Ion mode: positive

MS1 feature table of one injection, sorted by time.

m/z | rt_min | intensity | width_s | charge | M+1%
113.014 | 0.71 | 2.1e1 | 3 | - | -
110.309 | 0.71 | 1.3e1 | 3 | - | -
412.923 | 0.72 | 7.7e1 | 3 | - | -
269.949 | 0.72 | 7.3e1 | 4 | - | -
527.880 | 0.72 | 7.1e1 | 3 | - | -
296.943 | 0.72 | 6.5e1 | 4 | - | -
673.829 | 0.72 | 6.4e1 | 3 | - | -
557.860 | 0.72 | 4.6e1 | 4 | - | -
100.025 | 0.72 | 4.4e1 | 5 | - | -
702.785 | 0.72 | 4.1e1 | 4 | - | -
110.265 | 0.72 | 3.6e1 | 4 | - | -
115.991 | 0.72 | 3.6e1 | 3 | - | -
123.043 | 0.72 | 3.2e1 | 4 | - | -
301.897 | 0.73 | 3.7e1 | 4 | - | -
116.987 | 0.73 | 2.6e1 | 4 | - | -
127.024 | 0.73 | 2.3e1 | 4 | - | -
105.004 | 0.74 | 3.5e1 | 5 | - | -
1170.401 | 0.79 | 4.7e1 | 3 | - | -
892.502 | 0.79 | 7.8e1 | 4 | - | -
1034.463 | 0.79 | 5.4e1 | 2 | - | -
1172.370 | 0.80 | 4.8e1 | 3 | - | -
133.061 | 0.84 | 6.1e1 | 3 | - | -
287.129 | 0.84 | 2.3e1 | 3 | - | -
120.065 | 0.85 | 5.4e1 | 4 | - | -
322.966 | 0.85 | 2.7e1 | 3 | - | -
510.797 | 0.85 | 2.5e1 | 3 | - | -
298.993 | 0.86 | 4.6e1 | 3 | - | -
118.085 | 0.88 | 4.3e1 | 3 | - | -
427.098 | 0.92 | 6.4e1 | 4 | - | -
885.238 | 0.93 | 6.2e1 | 2 | - | -
157.014 | 0.93 | 3.6e1 | 3 | - | -
264.022 | 0.94 | 7.6e1 | 6 | - | -
217.126 | 0.94 | 7.1e1 | 3 | - | -
712.190 | 0.94 | 6.9e1 | 3 | - | -
883.257 | 0.94 | 5.6e1 | 2 | - | -
109.029 | 0.94 | 5.4e1 | 3 | - | -
112.051 | 0.94 | 5.1e1 | 2 | - | -
448.163 | 0.94 | 5.0e1 | 3 | - | -
677.174 | 0.94 | 4.6e1 | 3 | - | -
189.043 | 0.94 | 4.6e1 | 3 | - | -
